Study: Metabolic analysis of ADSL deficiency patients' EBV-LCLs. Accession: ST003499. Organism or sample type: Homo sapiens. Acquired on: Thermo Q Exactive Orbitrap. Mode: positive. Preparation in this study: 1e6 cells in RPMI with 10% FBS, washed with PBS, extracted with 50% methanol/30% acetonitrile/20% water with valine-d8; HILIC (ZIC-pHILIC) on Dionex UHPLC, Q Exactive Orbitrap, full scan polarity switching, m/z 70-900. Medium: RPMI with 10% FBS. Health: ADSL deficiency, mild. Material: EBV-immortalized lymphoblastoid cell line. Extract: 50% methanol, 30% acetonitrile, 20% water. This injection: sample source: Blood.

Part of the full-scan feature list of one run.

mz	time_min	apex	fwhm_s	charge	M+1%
124.087	23.30	5.2e6	113	-	-
166.097	23.30	3.5e6	6	-	-
143.082	23.30	2.5e6	106	-	-
171.113	23.49	5.7e6	8	-	-
171.113	23.70	5.6e6	13	-	-
166.098	23.70	3.7e6	13	-	-
228.269	23.70	1.6e6	28	1	17
83.060	23.72	4.6e6	113	-	-
304.300	23.72	2.2e6	39	1	24
171.113	23.89	5.8e6	13	-	-
166.097	23.89	3.8e6	13	-	-
124.087	23.97	6.1e6	37	-	-
143.082	23.97	3.0e6	37	-	-
144.982	23.99	8.0e6	36	-	-
171.113	23.99	5.9e6	22	-	-
143.082	24.12	3.1e6	18	-	-
166.098	24.27	4.1e6	22	-	-
165.114	24.31	2.4e6	146	-	-
83.060	24.38	5.1e6	23	-	-
101.071	24.46	7.1e6	89	-	-
166.097	24.84	4.4e6	37	-	-
165.113	24.86	2.5e6	34	-	-
